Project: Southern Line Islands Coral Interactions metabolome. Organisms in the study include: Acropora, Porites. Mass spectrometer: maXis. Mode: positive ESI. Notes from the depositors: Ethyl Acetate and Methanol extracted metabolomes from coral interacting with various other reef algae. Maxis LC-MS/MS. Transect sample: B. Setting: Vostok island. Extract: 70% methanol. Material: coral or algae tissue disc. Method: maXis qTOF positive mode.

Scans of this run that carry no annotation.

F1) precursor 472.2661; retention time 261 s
	470.761 = 50
	470.243 = 46
	469.752 = 47
	453.859 = 38
	451.191 = 49
	435.274 = 47
	431.892 = 39
	413.270 = 53
	392.383 = 54
	391.847 = 57
	390.108 = 73
	388.831 = 46
	380.889 = 43
	378.853 = 47
	376.860 = 61
	376.200 = 47
	375.174 = 45
	355.088 = 43
	342.237 = 47
	309.135 = 43
	291.199 = 49
	252.071 = 47
	239.159 = 51
	230.162 = 54
	221.128 = 73
	190.973 = 46
	188.100 = 77
	178.113 = 39
	177.108 = 66
	175.098 = 65
	144.077 = 78
	133.092 = 100
	103.077 = 63
	102.070 = 72

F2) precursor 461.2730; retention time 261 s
	459.409 = 24
	458.710 = 34
	442.231 = 17
	440.993 = 34
	432.260 = 21
	428.857 = 23
	421.152 = 19
	415.173 = 28
	412.860 = 35
	397.950 = 31
	393.211 = 26
	387.874 = 37
	380.994 = 25
	369.861 = 30
	365.077 = 39
	358.844 = 24
	350.855 = 18
	349.856 = 41
	342.904 = 51
	340.307 = 29
	331.164 = 22
	323.055 = 35
	322.343 = 45
	293.169 = 29
	291.124 = 42
	285.108 = 34
	280.059 = 28
	279.147 = 40
	277.175 = 25
	251.970 = 30
	233.079 = 23
	221.134 = 34
	189.107 = 35
	177.111 = 37
	144.076 = 100

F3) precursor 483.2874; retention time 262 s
	483.285 = 22
	461.869 = 20
	453.693 = 22
	431.305 = 23
	430.305 = 20
	428.177 = 32
	428.012 = 27
	426.803 = 28
	417.788 = 31
	416.943 = 30
	414.070 = 20
	401.096 = 32
	397.144 = 24
	393.219 = 25
	384.112 = 28
	356.405 = 32
	340.160 = 34
	334.978 = 20
	320.167 = 28
	305.155 = 25
	304.036 = 25
	301.145 = 19
	295.039 = 22
	293.135 = 28
	267.135 = 26
	266.927 = 34
	234.223 = 25
	220.938 = 22
	219.093 = 21
	188.101 = 38
	179.076 = 29
	155.098 = 32
	144.077 = 100
	133.085 = 34
	113.058 = 21
	83.916 = 39

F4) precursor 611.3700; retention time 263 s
	609.278 = 47
	533.867 = 51
	533.770 = 53
	532.281 = 84
	519.248 = 100
	518.124 = 60
	500.010 = 45
	492.804 = 69
	479.987 = 53
	478.793 = 82
	465.843 = 49
	463.736 = 71
	452.769 = 51
	449.033 = 65
	446.872 = 67
	441.206 = 51
	429.335 = 62
	425.480 = 84
	420.817 = 67
	404.427 = 85
	391.276 = 64
	307.150 = 51
	301.087 = 56
	292.855 = 51
	280.906 = 45
	271.984 = 80
	185.076 = 69
	173.087 = 73
	135.058 = 53

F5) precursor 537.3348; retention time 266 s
	537.328 = 100
	535.286 = 18
	526.941 = 26
	518.128 = 30
	515.084 = 24
	513.279 = 49
	506.116 = 36
	501.979 = 19
	475.793 = 33
	473.308 = 29
	468.833 = 31
	464.246 = 24
	459.225 = 22
	454.928 = 31
	446.910 = 37
	437.244 = 27
	434.771 = 37
	428.202 = 31
	424.479 = 58
	419.674 = 33
	407.134 = 36
	404.484 = 52
	396.700 = 36
	395.860 = 19
	395.488 = 32
	383.898 = 31
	363.246 = 19
	338.228 = 22
	298.079 = 36
	186.122 = 36
	136.984 = 26
	135.984 = 32
	134.095 = 49
	133.094 = 37
	127.095 = 42
	107.043 = 35

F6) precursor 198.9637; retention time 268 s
	194.905 = 29
	184.116 = 26
	176.973 = 32
	174.973 = 27
	171.123 = 15
	170.965 = 36
	168.961 = 28
	167.042 = 29
	159.075 = 41
	158.971 = 54
	156.971 = 58
	148.959 = 33
	142.951 = 46
	140.958 = 45
	139.965 = 41
	139.921 = 16
	138.957 = 100
	122.947 = 28
	120.960 = 77
	117.058 = 12
	116.977 = 85
	116.927 = 37
	109.067 = 55
	107.076 = 41
	101.943 = 56
	94.915 = 54

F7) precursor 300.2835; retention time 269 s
	275.202 = 19
	264.232 = 35
	263.733 = 48
	261.181 = 15
	258.857 = 22
	244.225 = 15
	241.217 = 23
	240.929 = 22
	235.172 = 66
	226.119 = 22
	215.088 = 18
	212.919 = 15
	209.153 = 30
	208.168 = 16
	193.114 = 15
	193.045 = 18
	191.125 = 17
	190.111 = 17
	178.898 = 16
	170.988 = 18
	150.103 = 22
	142.122 = 18
	140.143 = 100
	138.030 = 19
	131.921 = 14
	123.082 = 17

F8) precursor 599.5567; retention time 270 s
	599.555 = 100
	596.310 = 13
	594.203 = 9
	572.352 = 23
	565.143 = 14
	562.071 = 6
	558.105 = 14
	532.664 = 10
	532.269 = 15
	505.271 = 17
	486.450 = 8
	486.415 = 13
	477.210 = 24
	474.817 = 15
	460.436 = 28
	446.827 = 9
	434.847 = 9
	422.669 = 3
	418.225 = 10
	411.806 = 20
	396.808 = 7
	364.994 = 13
	360.869 = 14
	342.927 = 17
	337.018 = 19
	295.101 = 16
	245.074 = 15
	215.033 = 16
	164.084 = 15
	133.088 = 24

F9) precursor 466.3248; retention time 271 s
	464.740 = 30
	464.281 = 43
	463.283 = 48
	458.067 = 25
	425.825 = 27
	413.284 = 65
	412.331 = 25
	412.283 = 39
	374.022 = 25
	351.859 = 30
	337.253 = 100
	320.247 = 31
	319.243 = 51
	318.212 = 27
	317.289 = 24
	311.892 = 29
	309.251 = 28
	296.272 = 31
	286.184 = 27
	279.916 = 26
	237.168 = 26
	227.174 = 25
	227.144 = 35
	213.160 = 42
	209.134 = 56
	200.160 = 30
	199.148 = 56
	197.156 = 26
	197.134 = 23
	173.087 = 27
	169.099 = 22
	158.083 = 28
	151.092 = 23
	147.113 = 24
	137.094 = 26
	102.068 = 23

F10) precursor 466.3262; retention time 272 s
	464.275 = 44
	451.272 = 28
	414.305 = 28
	413.290 = 43
	412.282 = 71
	397.843 = 26
	391.190 = 32
	376.846 = 42
	355.850 = 36
	337.936 = 26
	337.253 = 100
	327.056 = 30
	319.236 = 31
	306.119 = 29
	304.217 = 26
	296.248 = 30
	283.152 = 29
	263.175 = 29
	245.183 = 26
	244.168 = 28
	227.144 = 50
	223.149 = 32
	215.182 = 31
	213.164 = 54
	212.124 = 28
	209.130 = 66
	207.116 = 32
	198.113 = 27
	179.180 = 32
	164.117 = 28
	164.100 = 28
	161.135 = 29
	158.087 = 56
	155.094 = 40
	150.135 = 27
	135.120 = 38

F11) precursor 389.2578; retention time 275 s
	387.223 = 51
	374.346 = 25
	370.923 = 50
	350.885 = 50
	346.933 = 50
	335.136 = 54
	333.942 = 38
	332.855 = 54
	330.781 = 43
	320.898 = 44
	316.839 = 47
	310.877 = 53
	306.088 = 59
	304.863 = 57
	300.894 = 53
	299.859 = 59
	294.097 = 56
	289.921 = 74
	284.876 = 53
	278.178 = 53
	278.012 = 43
	273.747 = 25
	259.857 = 60
	255.162 = 41
	253.106 = 53
	253.046 = 38
	222.145 = 49
	215.149 = 60
	207.039 = 56
	205.131 = 100
	204.079 = 46
	188.922 = 38
	165.065 = 66
	150.101 = 29
	150.025 = 47
	149.022 = 74

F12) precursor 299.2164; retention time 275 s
	299.213 = 100
	260.923 = 32
	255.197 = 24
	254.222 = 37
	254.196 = 25
	232.934 = 38
	230.939 = 30
	226.176 = 32
	226.155 = 54
	222.896 = 31
	219.038 = 30
	217.116 = 24
	213.140 = 26
	212.107 = 28
	210.131 = 25
	209.146 = 32
	206.993 = 40
	198.130 = 25
	193.897 = 35
	187.134 = 28
	186.924 = 30
	185.120 = 66
	184.110 = 44
	183.105 = 25
	179.069 = 29
	172.130 = 34
	169.013 = 43
	166.960 = 23
	149.110 = 26
	145.105 = 28
	124.009 = 24
	119.089 = 29
	113.982 = 24
	105.073 = 24
	94.052 = 24
	91.990 = 31

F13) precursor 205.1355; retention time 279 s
	194.901 = 27
	176.872 = 27
	174.982 = 100
	173.910 = 37
	156.973 = 40
	153.159 = 26
	140.966 = 31
	139.011 = 43
	138.964 = 44
	121.958 = 43
	121.104 = 42
	120.951 = 31
	108.052 = 35
	103.972 = 50
	100.961 = 32
	97.965 = 20
	95.099 = 29

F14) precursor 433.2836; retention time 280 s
	431.251 = 55
	411.834 = 55
	396.867 = 55
	392.158 = 50
	387.839 = 60
	358.874 = 66
	340.902 = 40
	338.210 = 64
	325.258 = 69
	319.231 = 72
	317.856 = 72
	312.926 = 86
	310.834 = 90
	296.854 = 72
	289.046 = 74
	287.225 = 66
	286.029 = 64
	282.884 = 90
	253.137 = 66
	252.992 = 60
	240.074 = 55
	210.105 = 40
	209.140 = 60
	206.006 = 59
	177.129 = 72
	175.111 = 67
	169.031 = 81
	167.075 = 47
	166.061 = 38
	157.103 = 95
	148.898 = 55
	129.072 = 84
	123.117 = 55
	111.044 = 86
	102.068 = 78
	91.055 = 100

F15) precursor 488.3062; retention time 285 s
	488.302 = 100
	473.265 = 12
	472.305 = 8
	471.286 = 9
	470.286 = 29
	469.140 = 7
	452.279 = 11
	447.887 = 15
	442.290 = 12
	435.257 = 12
	434.257 = 12
	429.843 = 11
	428.857 = 8
	426.840 = 13
	414.266 = 9
	413.265 = 12
	412.270 = 10
	410.918 = 12
	410.825 = 7
	394.804 = 9
	375.170 = 12
	373.191 = 7
	368.891 = 9
	336.824 = 12
	334.851 = 9
	333.865 = 10
	307.154 = 8
	267.096 = 10
	253.109 = 11
	230.851 = 10
	228.932 = 8
	205.090 = 9
	184.078 = 16
	147.129 = 12
	140.142 = 12
	107.053 = 13

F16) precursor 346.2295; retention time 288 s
	343.195 = 21
	339.280 = 18
	304.926 = 18
	299.911 = 21
	292.120 = 17
	286.231 = 17
	286.205 = 22
	262.885 = 14
	258.895 = 19
	255.773 = 13
	255.149 = 16
	253.125 = 28
	249.113 = 18
	242.966 = 14
	231.143 = 11
	230.141 = 100
	229.788 = 20
	220.871 = 17
	212.080 = 16
	208.901 = 23
	207.018 = 21
	196.960 = 22
	174.088 = 23
	164.914 = 19
	163.992 = 22
	158.115 = 19
	152.141 = 16
	135.058 = 21
	132.060 = 28
	123.079 = 22
	121.032 = 20
	120.082 = 21
	116.075 = 29
	109.110 = 22
	105.073 = 28
	98.977 = 11

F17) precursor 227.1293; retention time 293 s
	222.934 = 26
	213.070 = 37
	194.915 = 22
	180.946 = 28
	179.052 = 21
	176.994 = 30
	175.172 = 11
	174.988 = 36
	166.967 = 30
	160.890 = 29
	157.101 = 28
	156.972 = 59
	156.886 = 24
	154.913 = 34
	151.070 = 7
	142.906 = 28
	138.961 = 45
	136.931 = 17
	120.953 = 100
	103.053 = 24
	101.947 = 22
	92.997 = 28
	53.045 = 41

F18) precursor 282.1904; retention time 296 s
	262.930 = 10
	260.916 = 10
	252.852 = 7
	245.897 = 10
	216.960 = 8
	212.142 = 9
	211.133 = 11
	210.128 = 7
	203.960 = 8
	201.023 = 8
	200.921 = 7
	200.890 = 9
	199.943 = 10
	199.853 = 8
	199.058 = 7
	197.075 = 7
	196.115 = 9
	189.088 = 11
	185.120 = 7
	184.112 = 100
	183.102 = 7
	182.101 = 12
	171.107 = 7
	169.915 = 9
	168.956 = 9
	167.037 = 8
	161.137 = 8
	159.120 = 8
	154.962 = 10
	145.957 = 9
	144.095 = 8
	144.012 = 7
	139.044 = 9
	121.100 = 8
	119.089 = 8
	105.067 = 8

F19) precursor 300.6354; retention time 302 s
	298.220 = 49
	283.226 = 57
	280.252 = 50
	264.902 = 46
	256.186 = 53
	244.134 = 47
	244.109 = 71
	243.196 = 47
	239.935 = 72
	239.187 = 68
	238.049 = 42
	233.137 = 80
	231.136 = 59
	230.933 = 70
	228.126 = 43
	226.128 = 83
	224.771 = 57
	221.119 = 64
	214.901 = 68
	213.125 = 58
	205.093 = 70
	205.070 = 46
	202.088 = 46
	200.160 = 49
	200.087 = 45
	196.101 = 63
	173.136 = 42
	173.110 = 47
	164.071 = 54
	160.121 = 43
	146.095 = 55
	145.098 = 57
	137.101 = 53
	109.104 = 100
	107.086 = 45
	106.073 = 53

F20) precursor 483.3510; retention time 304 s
	462.965 = 23
	442.198 = 32
	430.310 = 26
	418.208 = 26
	412.286 = 100
	398.864 = 28
	371.901 = 32
	368.878 = 31
	364.306 = 29
	364.169 = 23
	349.868 = 36
	344.332 = 28
	342.882 = 28
	340.259 = 29
	338.267 = 62
	337.255 = 44
	329.143 = 23
	321.247 = 30
	319.240 = 23
	310.224 = 25
	300.987 = 25
	293.227 = 27
	269.133 = 26
	243.174 = 26
	241.183 = 31
	237.169 = 26
	230.972 = 26
	227.138 = 47
	223.077 = 29
	213.166 = 59
	188.107 = 26
	161.134 = 24
	158.080 = 26
	155.898 = 30
	145.105 = 31
	76.084 = 30

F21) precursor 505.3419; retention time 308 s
	505.335 = 100
	503.778 = 4
	502.889 = 3
	498.596 = 3
	486.265 = 6
	479.573 = 7
	468.239 = 5
	460.275 = 7
	454.245 = 6
	414.095 = 4
	413.836 = 6
	410.857 = 4
	400.989 = 7
	396.173 = 6
	392.292 = 5
	380.140 = 6
	332.818 = 8
	331.117 = 7
	323.158 = 5
	299.142 = 5
	278.918 = 1
	253.847 = 8
	245.121 = 9
	238.833 = 8
	227.066 = 4
	191.124 = 6
	167.106 = 8
	146.099 = 10

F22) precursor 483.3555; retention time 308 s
	452.266 = 18
	430.301 = 28
	415.656 = 23
	413.291 = 25
	412.283 = 100
	410.978 = 17
	371.248 = 20
	371.160 = 21
	349.868 = 20
	349.280 = 21
	346.903 = 18
	338.270 = 19
	337.251 = 48
	336.879 = 20
	319.243 = 21
	309.254 = 23
	300.186 = 21
	295.241 = 18
	279.204 = 19
	253.147 = 24
	251.186 = 21
	249.168 = 23
	248.934 = 17
	235.126 = 17
	229.157 = 21
	227.177 = 17
	215.120 = 22
	213.166 = 25
	209.138 = 36
	198.113 = 19
	193.064 = 22
	187.153 = 18
	163.155 = 25
	159.114 = 21
	131.077 = 24
	124.084 = 18

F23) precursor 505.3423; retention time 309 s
	505.335 = 100
	503.270 = 4
	486.242 = 4
	461.852 = 4
	458.825 = 5
	451.170 = 5
	444.386 = 4
	442.244 = 4
	440.839 = 4
	425.299 = 4
	411.281 = 4
	406.107 = 6
	380.967 = 4
	378.880 = 3
	372.211 = 3
	364.321 = 3
	349.168 = 5
	347.122 = 4
	337.197 = 4
	336.207 = 3
	327.063 = 3
	291.957 = 4
	282.228 = 4
	281.109 = 4
	277.133 = 6
	219.076 = 5
	209.033 = 4
	206.074 = 6
	201.045 = 5
	198.141 = 6
	190.984 = 5
	180.074 = 5
	165.060 = 5
	164.921 = 5
	160.880 = 3
	145.117 = 6

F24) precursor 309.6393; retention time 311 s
	307.180 = 54
	307.112 = 51
	293.135 = 61
	286.174 = 67
	280.119 = 58
	276.904 = 42
	276.877 = 77
	248.090 = 68
	246.128 = 19
	244.137 = 60
	235.125 = 68
	231.181 = 65
	226.125 = 84
	225.105 = 89
	221.001 = 70
	216.851 = 95
	213.136 = 33
	205.112 = 60
	205.052 = 72
	203.920 = 77
	203.014 = 19
	197.111 = 100
	186.949 = 46
	183.856 = 72
	179.081 = 81
	167.956 = 63
	163.145 = 54
	131.072 = 42
	122.887 = 11
	59.037 = 46

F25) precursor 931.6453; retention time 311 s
	894.825 = 22
	871.885 = 21
	851.896 = 26
	786.686 = 16
	777.891 = 28
	772.626 = 28
	770.592 = 26
	758.671 = 18
	729.669 = 26
	727.869 = 30
	586.238 = 22
	548.269 = 22
	506.730 = 17
	468.342 = 26
	467.324 = 23
	466.314 = 70
	466.139 = 18
	464.109 = 16
	449.311 = 33
	448.305 = 94
	432.311 = 26
	431.303 = 53
	430.776 = 21
	430.371 = 21
	430.299 = 100
	429.900 = 18
	425.315 = 14
	414.297 = 27
	413.295 = 19
	413.261 = 23
	412.289 = 94
	320.256 = 14
	319.245 = 37
	296.144 = 22
	275.168 = 29
	180.066 = 17

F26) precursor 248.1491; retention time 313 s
	246.141 = 30
	238.092 = 27
	235.141 = 31
	230.132 = 31
	224.147 = 37
	200.115 = 27
	199.063 = 37
	190.083 = 35
	187.106 = 34
	184.120 = 32
	184.089 = 32
	184.048 = 30
	174.036 = 29
	172.903 = 38
	172.124 = 40
	164.153 = 34
	160.122 = 34
	159.032 = 34
	156.973 = 40
	154.032 = 28
	146.041 = 34
	145.100 = 33
	144.074 = 38
	143.083 = 35
	142.081 = 30
	133.032 = 56
	131.086 = 30
	129.068 = 100
	129.038 = 33
	121.004 = 27
	119.087 = 27
	117.073 = 31
	116.063 = 32
	115.017 = 28
	109.068 = 30
	96.997 = 27

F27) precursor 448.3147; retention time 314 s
	417.244 = 23
	412.284 = 44
	338.258 = 42
	337.253 = 88
	319.241 = 80
	316.096 = 28
	295.240 = 34
	295.205 = 30
	292.185 = 23
	255.173 = 38
	244.181 = 26
	243.174 = 26
	237.166 = 40
	234.129 = 23
	230.202 = 24
	229.157 = 39
	227.183 = 33
	227.144 = 83
	225.162 = 47
	215.169 = 26
	213.166 = 37
	211.147 = 36
	209.134 = 72
	201.169 = 25
	199.146 = 45
	198.111 = 33
	197.128 = 28
	185.132 = 42
	184.097 = 25
	173.121 = 25
	163.112 = 27
	159.080 = 27
	158.080 = 100
	137.134 = 27
	118.075 = 23
	93.070 = 32

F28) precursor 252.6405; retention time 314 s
	250.123 = 71
	231.145 = 66
	209.149 = 71
	207.159 = 63
	207.098 = 71
	204.128 = 66
	201.930 = 78
	201.102 = 78
	198.113 = 82
	189.162 = 62
	185.103 = 70
	180.085 = 79
	179.199 = 66
	176.082 = 73
	169.111 = 70
	167.109 = 64
	167.042 = 64
	161.133 = 67
	159.124 = 81
	149.064 = 67
	144.083 = 67
	143.063 = 66
	113.984 = 85
	105.071 = 100
	95.083 = 62

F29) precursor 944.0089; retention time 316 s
	944.005 = 100
	937.918 = 13
	927.227 = 10
	886.622 = 16
	883.034 = 12
	853.256 = 26
	849.876 = 12
	846.729 = 14
	838.334 = 11
	835.893 = 16
	770.680 = 22
	700.884 = 19
	672.198 = 22
	665.276 = 8
	661.472 = 8
	660.357 = 5
	657.843 = 30
	654.244 = 12
	591.686 = 22
	591.290 = 7
	466.307 = 16
	454.533 = 18
	334.283 = 17
	320.259 = 23
	319.238 = 19
	298.200 = 19
	280.186 = 19
	254.139 = 8

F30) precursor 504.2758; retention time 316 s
	504.272 = 100
	502.461 = 41
	487.261 = 21
	486.260 = 21
	476.335 = 21
	475.276 = 38
	470.770 = 28
	444.788 = 32
	438.702 = 35
	438.335 = 23
	416.293 = 27
	412.856 = 21
	404.764 = 27
	397.922 = 20
	392.280 = 20
	388.819 = 28
	382.164 = 33
	374.226 = 25
	373.833 = 23
	363.326 = 34
	354.806 = 35
	338.836 = 32
	320.277 = 26
	315.208 = 20
	305.176 = 23
	280.186 = 23
	277.109 = 30
	263.259 = 31
	263.126 = 28
	259.119 = 24
	255.079 = 26
	248.090 = 24
	227.141 = 23
	189.135 = 22
	152.085 = 25
	109.100 = 35

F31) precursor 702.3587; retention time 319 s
	700.347 = 15
	689.518 = 19
	631.696 = 19
	620.714 = 20
	603.299 = 19
	602.752 = 19
	593.576 = 15
	538.734 = 20
	536.985 = 20
	522.287 = 16
	488.237 = 24
	480.798 = 19
	475.667 = 19
	438.185 = 13
	437.190 = 17
	426.922 = 19
	414.844 = 22
	410.861 = 22
	385.803 = 21
	299.273 = 29
	292.900 = 16
	281.269 = 38
	280.266 = 29
	265.090 = 21
	264.264 = 22
	262.250 = 100
	261.119 = 24
	261.050 = 28
	246.231 = 22
	245.245 = 16
	233.219 = 29
	207.210 = 32
	203.043 = 22
	164.059 = 13
	163.150 = 33
	149.127 = 20

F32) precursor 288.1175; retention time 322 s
	238.172 = 9
	237.105 = 15
	236.951 = 18
	219.091 = 42
	218.902 = 19
	217.937 = 15
	216.934 = 12
	213.128 = 17
	212.919 = 23
	202.085 = 20
	201.080 = 25
	197.114 = 24
	190.998 = 18
	186.938 = 28
	184.078 = 32
	183.072 = 44
	181.093 = 18
	177.058 = 25
	174.975 = 21
	172.104 = 25
	169.949 = 25
	167.114 = 21
	165.019 = 19
	160.129 = 18
	146.006 = 17
	145.124 = 100
	137.029 = 20
	134.095 = 24
	121.967 = 24
	114.958 = 10
	107.088 = 24
	102.039 = 27
	101.058 = 23
	99.044 = 21
	98.975 = 18

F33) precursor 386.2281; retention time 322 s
	356.071 = 46
	344.059 = 47
	331.397 = 30
	328.833 = 32
	328.115 = 30
	324.201 = 31
	300.849 = 45
	293.198 = 35
	280.909 = 36
	276.136 = 31
	269.215 = 33
	238.888 = 31
	238.092 = 34
	237.121 = 48
	237.097 = 53
	232.020 = 38
	228.132 = 35
	226.128 = 36
	219.090 = 100
	205.144 = 35
	203.057 = 35
	202.091 = 56
	201.079 = 99
	196.118 = 33
	188.996 = 33
	186.103 = 30
	185.995 = 30
	183.069 = 59
	175.106 = 40
	173.121 = 35
	167.040 = 37
	165.085 = 35
	164.919 = 40
	164.084 = 38
	150.096 = 34
	114.949 = 41

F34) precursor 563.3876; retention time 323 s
	560.486 = 73
	547.799 = 71
	515.260 = 65
	497.401 = 69
	481.222 = 65
	469.950 = 85
	465.018 = 85
	459.844 = 60
	443.052 = 67
	439.269 = 63
	421.482 = 92
	393.227 = 100
	391.111 = 62
	388.862 = 83
	380.948 = 81
	379.985 = 60
	379.198 = 62
	378.330 = 67
	358.878 = 62
	356.853 = 65
	355.185 = 69
	349.280 = 69
	337.098 = 69
	334.126 = 81
	308.233 = 65
	302.248 = 62
	284.134 = 73
	280.192 = 75
	277.142 = 67
	237.104 = 58
	221.184 = 73
	207.153 = 71
	184.067 = 58
	163.114 = 90
	137.098 = 63
	124.068 = 87

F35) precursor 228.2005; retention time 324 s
	226.152 = 24
	212.071 = 24
	209.091 = 11
	189.080 = 20
	185.973 = 22
	184.116 = 33
	179.914 = 19
	174.988 = 14
	172.072 = 20
	171.105 = 100
	170.099 = 25
	166.967 = 18
	165.070 = 21
	157.980 = 18
	157.021 = 26
	156.978 = 25
	156.097 = 29
	149.078 = 22
	142.067 = 9
	138.966 = 24
	134.940 = 26
	129.066 = 22
	126.971 = 17
	119.087 = 30
	116.931 = 18
	109.100 = 24
	107.088 = 14
	95.086 = 29
	92.057 = 19
	67.097 = 24

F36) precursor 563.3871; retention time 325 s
	561.363 = 87
	560.337 = 65
	558.278 = 63
	547.449 = 85
	546.770 = 96
	528.290 = 74
	507.927 = 72
	505.181 = 57
	491.149 = 61
	429.834 = 76
	419.153 = 74
	417.992 = 76
	405.164 = 100
	385.209 = 76
	384.089 = 85
	381.457 = 96
	364.191 = 65
	363.895 = 56
	360.997 = 56
	345.196 = 72
	344.797 = 67
	327.218 = 67
	318.137 = 59
	302.234 = 54
	298.193 = 59
	295.142 = 80
	291.118 = 65
	283.031 = 61
	262.130 = 59
	247.125 = 93
	236.021 = 96
	233.113 = 61
	220.995 = 78
	220.022 = 80
	166.022 = 54
	158.065 = 74

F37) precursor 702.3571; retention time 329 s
	699.339 = 14
	608.768 = 12
	583.894 = 12
	570.363 = 13
	553.267 = 16
	534.217 = 12
	524.185 = 15
	518.265 = 13
	488.572 = 12
	482.445 = 13
	437.197 = 12
	424.298 = 13
	421.846 = 17
	408.291 = 13
	347.037 = 12
	333.283 = 14
	301.146 = 12
	300.279 = 12
	288.979 = 14
	283.283 = 12
	282.282 = 12
	281.283 = 12
	280.263 = 31
	265.270 = 16
	265.061 = 14
	264.269 = 30
	263.259 = 21
	262.253 = 100
	261.031 = 21
	249.192 = 14
	246.222 = 15
	245.227 = 16
	203.968 = 15
	145.869 = 11
	134.088 = 15
	117.054 = 13

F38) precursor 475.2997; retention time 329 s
	475.293 = 100
	443.031 = 15
	429.275 = 33
	419.850 = 24
	418.135 = 15
	417.756 = 24
	395.227 = 15
	381.181 = 19
	375.887 = 15
	372.841 = 20
	372.250 = 20
	371.248 = 15
	366.878 = 20
	365.123 = 20
	346.425 = 23
	333.378 = 15
	325.004 = 20
	323.219 = 15
	300.197 = 18
	291.118 = 21
	261.100 = 18
	257.108 = 15
	251.169 = 23
	251.134 = 15
	250.176 = 34
	243.096 = 22
	235.138 = 15
	207.064 = 19
	202.080 = 17
	200.059 = 19
	171.149 = 18
	167.993 = 19
	163.046 = 18
	155.074 = 15
	147.107 = 16
	139.108 = 18

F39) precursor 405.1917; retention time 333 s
	403.320 = 27
	385.034 = 39
	370.141 = 27
	369.066 = 29
	368.050 = 100
	367.893 = 29
	359.195 = 41
	357.665 = 29
	357.173 = 31
	350.040 = 64
	347.352 = 28
	345.045 = 27
	326.667 = 33
	321.797 = 41
	306.227 = 30
	306.149 = 33
	305.127 = 31
	295.146 = 26
	293.896 = 26
	292.219 = 29
	281.286 = 26
	278.855 = 27
	262.256 = 63
	252.919 = 30
	250.904 = 30
	250.148 = 29
	247.069 = 31
	237.028 = 33
	232.008 = 33
	214.018 = 27
	151.075 = 25
	147.124 = 27
	145.050 = 57
	134.102 = 26
	126.034 = 27
	108.026 = 26

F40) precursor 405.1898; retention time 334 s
	405.191 = 10
	392.047 = 9
	386.226 = 7
	368.053 = 20
	366.086 = 8
	357.142 = 7
	351.044 = 19
	350.040 = 100
	349.165 = 8
	341.387 = 7
	333.031 = 10
	332.027 = 27
	328.995 = 9
	326.771 = 7
	324.079 = 7
	321.201 = 7
	321.001 = 8
	306.146 = 14
	303.003 = 12
	293.128 = 7
	288.093 = 7
	269.127 = 8
	263.263 = 12
	262.253 = 45
	262.182 = 7
	255.073 = 9
	252.066 = 9
	214.916 = 8
	177.034 = 7
	163.058 = 8
	145.048 = 7
	139.072 = 7
	127.043 = 8
	108.081 = 7
	97.031 = 7
	96.083 = 8
